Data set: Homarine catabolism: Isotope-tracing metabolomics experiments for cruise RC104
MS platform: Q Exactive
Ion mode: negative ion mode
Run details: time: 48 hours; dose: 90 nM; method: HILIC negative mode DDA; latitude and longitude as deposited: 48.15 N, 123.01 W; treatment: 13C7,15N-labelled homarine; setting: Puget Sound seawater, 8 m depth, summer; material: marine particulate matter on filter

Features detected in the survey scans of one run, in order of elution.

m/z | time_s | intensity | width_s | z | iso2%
275.409 | 1321 | 1.4e4 | 10 | - | -
261.913 | 1322 | 2.2e4 | 60 | - | -
61.026 | 1322 | 1.9e4 | 40 | - | -
296.897 | 1322 | 1.6e4 | 26 | - | -
98.948 | 1323 | 1.9e4 | 6 | - | -
163.050 | 1323 | 1.4e4 | 17 | - | -
118.941 | 1324 | 3.9e4 | 10 | - | -
212.131 | 1324 | 3.2e4 | 66 | - | -
232.964 | 1324 | 1.4e4 | 15 | - | -
246.929 | 1326 | 2.2e4 | 10 | - | -
265.910 | 1326 | 1.7e4 | 15 | - | -
212.123 | 1326 | 1.6e4 | 62 | - | -
293.176 | 1326 | 1.3e4 | 26 | - | -
322.918 | 1327 | 2.0e4 | 91 | - | -
298.903 | 1327 | 1.7e4 | 13 | - | -
275.907 | 1327 | 1.7e4 | 25 | - | -
192.963 | 1327 | 1.6e4 | 7 | - | -
105.935 | 1327 | 1.5e4 | 22 | - | -
240.946 | 1329 | 1.7e4 | 56 | - | -
239.949 | 1329 | 1.5e4 | 12 | - | -
262.413 | 1329 | 1.4e4 | 10 | - | -
198.955 | 1330 | 4.5e4 | 47 | - | -
211.279 | 1330 | 4.3e4 | 11 | - | -
225.089 | 1331 | 1.8e4 | 30 | - | -
212.026 | 1331 | 1.6e4 | 106 | - | -
135.981 | 1332 | 2.1e4 | 54 | - | -
61.115 | 1334 | 9.6e4 | 12 | - | -
275.409 | 1334 | 1.7e4 | 11 | - | -
96.019 | 1334 | 1.5e4 | 38 | - | -
245.913 | 1335 | 2.5e4 | 17 | - | -
220.083 | 1335 | 2.1e4 | 18 | - | -
227.057 | 1335 | 1.4e4 | 15 | - | -
254.912 | 1336 | 1.9e4 | 30 | - | -
137.071 | 1336 | 1.7e4 | 21 | - | -
208.941 | 1336 | 1.4e4 | 29 | - | -
180.040 | 1336 | 1.4e4 | 13 | - | -
168.077 | 1336 | 1.4e4 | 17 | - | -
172.070 | 1336 | 1.3e4 | 13 | - | -
76.997 | 1336 | 1.3e4 | 20 | - | -
182.955 | 1338 | 1.7e4 | 19 | - | -
172.969 | 1339 | 1.8e4 | 17 | - | -
274.909 | 1341 | 3.0e4 | 26 | - | -
146.096 | 1341 | 1.6e4 | 37 | - | -
121.028 | 1342 | 3.1e4 | 14 | - | -
211.786 | 1342 | 1.7e4 | 10 | - | -
147.066 | 1343 | 9.6e4 | 126 | - | -
169.051 | 1343 | 1.5e4 | 15 | - | -
61.016 | 1344 | 4.0e4 | 14 | - | -
115.014 | 1344 | 2.0e4 | 16 | - | -
257.921 | 1344 | 1.8e4 | 35 | - | -
243.100 | 1344 | 1.3e4 | 17 | - | -
188.953 | 1346 | 5.2e4 | 282 | - | -
112.003 | 1346 | 1.6e4 | 5 | - | -
61.001 | 1347 | 1.2e5 | 22 | - | -
232.924 | 1347 | 2.6e4 | 61 | - | -
215.082 | 1347 | 1.8e4 | 138 | - | -
230.104 | 1347 | 1.6e4 | 18 | - | -
253.902 | 1348 | 2.1e4 | 36 | - | -
274.922 | 1348 | 1.8e4 | 46 | - | -
338.896 | 1348 | 1.8e4 | 13 | - | -
263.911 | 1348 | 1.7e4 | 39 | - | -
314.881 | 1348 | 1.7e4 | 47 | - | -
266.920 | 1348 | 1.6e4 | 18 | - | -
94.992 | 1348 | 1.3e4 | 10 | - | -
61.115 | 1349 | 8.5e4 | 16 | - | -
116.958 | 1349 | 2.6e4 | 6 | - | -
122.966 | 1351 | 8.1e4 | 7 | - | -
212.927 | 1351 | 1.6e4 | 21 | - | -
61.017 | 1352 | 6.6e4 | 14 | - | -
298.903 | 1352 | 1.8e4 | 22 | - | -
212.236 | 1352 | 1.6e4 | 37 | - | -
211.912 | 1353 | 2.3e4 | 28 | - | -
214.081 | 1355 | 1.2e5 | 17 | - | -
340.916 | 1355 | 1.4e4 | 23 | - | -
156.938 | 1356 | 1.8e4 | 19 | - | -
252.914 | 1358 | 1.4e4 | 20 | - | -
206.162 | 1358 | 1.4e4 | 9 | - | -
262.901 | 1358 | 1.4e4 | 23 | - | -
61.009 | 1358 | 1.3e4 | 15 | - | -
80.010 | 1359 | 8.3e4 | 9 | - | -
61.017 | 1359 | 4.1e4 | 6 | - | -
106.942 | 1359 | 3.0e4 | 17 | - | -
61.026 | 1359 | 1.6e4 | 43 | - | -
196.062 | 1361 | 2.8e4 | 5 | - | -
106.048 | 1361 | 2.5e4 | 9 | - | -
118.003 | 1361 | 2.4e4 | 7 | - | -
155.035 | 1361 | 2.3e4 | 9 | - | -
241.084 | 1361 | 2.2e4 | 6 | - | -
243.099 | 1361 | 2.0e4 | 14 | - | -
196.072 | 1361 | 1.8e4 | 9 | - | -
132.038 | 1361 | 1.7e4 | 24 | - | -
107.060 | 1361 | 1.5e4 | 26 | - | -
190.081 | 1361 | 1.5e4 | 6 | - | -
92.974 | 1361 | 1.4e4 | 21 | - | -
199.073 | 1361 | 1.4e4 | 19 | - | -
199.169 | 1362 | 1.4e4 | 6 | - | -
118.941 | 1363 | 9.3e4 | 10 | - | -
228.931 | 1363 | 5.9e4 | 18 | - | -
157.011 | 1363 | 1.7e4 | 14 | - | -
257.921 | 1363 | 1.7e4 | 9 | - | -
214.081 | 1365 | 1.2e5 | 15 | - | -
265.909 | 1365 | 2.0e4 | 19 | - | -
211.066 | 1365 | 1.3e4 | 13 | - | -
192.963 | 1366 | 2.6e4 | 17 | - | -
244.925 | 1366 | 2.5e4 | 13 | - | -
171.138 | 1366 | 1.9e4 | 31 | - | -
160.070 | 1366 | 1.8e4 | 11 | - | -
257.947 | 1366 | 1.5e4 | 13 | - | -
211.062 | 1366 | 1.4e4 | 28 | - | -
148.062 | 1367 | 2.0e4 | 32 | - | -
263.911 | 1367 | 1.5e4 | 13 | - | -
90.932 | 1369 | 2.1e4 | 27 | - | -
61.017 | 1370 | 5.0e4 | 9 | - | -
147.019 | 1370 | 1.6e4 | 26 | - | -
261.913 | 1371 | 1.8e4 | 14 | - | -
248.965 | 1371 | 1.4e4 | 38 | - | -
288.958 | 1372 | 1.8e4 | 10 | - | -
119.043 | 1372 | 1.4e4 | 19 | - | -
168.960 | 1374 | 2.4e4 | 57 | - | -
273.925 | 1374 | 1.6e4 | 9 | - | -
152.982 | 1375 | 5.7e4 | 115 | - | -
211.279 | 1375 | 4.6e4 | 30 | - | -
212.874 | 1375 | 4.5e4 | 31 | - | -
144.019 | 1375 | 2.3e4 | 21 | - | -
253.902 | 1375 | 1.8e4 | 14 | - | -
241.084 | 1375 | 1.7e4 | 9 | - | -
211.073 | 1375 | 1.6e4 | 13 | - | -
69.016 | 1376 | 2.2e4 | 18 | - | -
225.089 | 1376 | 2.0e4 | 27 | - | -
155.035 | 1376 | 1.8e4 | 14 | - | -
274.921 | 1376 | 1.7e4 | 12 | - | -
123.689 | 1376 | 1.5e4 | 10 | - | -
199.073 | 1376 | 1.4e4 | 6 | - | -
172.070 | 1376 | 1.4e4 | 8 | - | -
61.026 | 1378 | 2.2e4 | 27 | - | -
254.912 | 1378 | 1.9e4 | 10 | - | -
102.987 | 1378 | 1.5e4 | 8 | - | -
110.036 | 1379 | 1.6e4 | 27 | - | -
119.048 | 1380 | 2.2e4 | 31 | - | -
188.046 | 1380 | 1.4e4 | 9 | - | -
265.910 | 1381 | 2.4e4 | 12 | - | -
327.890 | 1381 | 1.8e4 | 6 | - | -
118.008 | 1383 | 4.5e4 | 107 | - | -
173.977 | 1383 | 3.4e4 | 15 | - | -
257.921 | 1383 | 2.2e4 | 9 | - | -
61.005 | 1383 | 1.6e4 | 28 | - | -
232.924 | 1383 | 1.5e4 | 6 | - | -
277.917 | 1383 | 1.5e4 | 11 | - | -
212.025 | 1383 | 1.5e4 | 5 | - | -
176.065 | 1384 | 2.2e4 | 32 | - | -
236.914 | 1384 | 2.1e4 | 20 | - | -
103.029 | 1384 | 2.1e4 | 31 | - | -
240.946 | 1384 | 2.0e4 | 22 | - | -
152.082 | 1384 | 1.7e4 | 33 | - | -
211.062 | 1384 | 1.6e4 | 9 | - | -
138.038 | 1384 | 1.4e4 | 16 | - | -
192.041 | 1384 | 1.3e4 | 9 | - | -
238.948 | 1385 | 6.6e4 | 29 | - | -
248.922 | 1385 | 4.7e4 | 9 | - | -
280.905 | 1385 | 3.8e4 | 13 | - | -
107.037 | 1385 | 3.7e4 | 34 | - | -
139.061 | 1385 | 2.6e4 | 28 | - | -
346.877 | 1385 | 2.5e4 | 6 | - | -
289.897 | 1385 | 2.4e4 | 6 | - | -
255.100 | 1385 | 2.3e4 | 31 | - | -
206.068 | 1385 | 2.2e4 | 18 | - | -
61.008 | 1385 | 2.1e4 | 11 | - | -
149.071 | 1385 | 2.0e4 | 15 | - | -
147.019 | 1385 | 1.9e4 | 9 | - | -
259.095 | 1385 | 1.8e4 | 8 | - | -
330.899 | 1385 | 1.7e4 | 9 | - | -
126.055 | 1385 | 1.7e4 | 13 | - | -
234.099 | 1385 | 1.5e4 | 13 | - | -
256.911 | 1386 | 2.9e4 | 11 | - | -
301.904 | 1386 | 2.2e4 | 9 | - | -
125.054 | 1386 | 1.9e4 | 8 | - | -
140.034 | 1386 | 1.7e4 | 9 | - | -
300.894 | 1388 | 3.2e4 | 7 | - | -
129.054 | 1388 | 2.6e4 | 19 | - | -
123.066 | 1388 | 2.4e4 | 12 | - | -
233.067 | 1388 | 1.4e4 | 14 | - | -
292.905 | 1389 | 5.8e4 | 9 | - | -
398.869 | 1389 | 5.5e4 | 15 | - | -
353.876 | 1389 | 4.4e4 | 11 | - | -
259.919 | 1389 | 3.9e4 | 10 | - | -
247.911 | 1389 | 3.7e4 | 5 | - | -
146.024 | 1389 | 2.9e4 | 13 | - | -
304.920 | 1389 | 2.9e4 | 13 | - | -
160.953 | 1389 | 2.8e4 | 28 | - | -
333.879 | 1389 | 2.6e4 | 5 | - | -
215.067 | 1389 | 1.6e4 | 12 | - | -
61.017 | 1390 | 9.4e4 | 7 | - | -
120.971 | 1390 | 8.3e4 | 74 | - | -
345.887 | 1390 | 3.9e4 | 20 | - | -
96.044 | 1390 | 2.9e4 | 23 | - | -
211.073 | 1390 | 2.5e4 | 11 | - | -
451.851 | 1392 | 4.8e4 | 17 | - | -
157.122 | 1392 | 4.4e4 | 383 | - | -
212.018 | 1392 | 2.9e4 | 12 | - | -
537.820 | 1393 | 4.2e4 | 7 | - | -
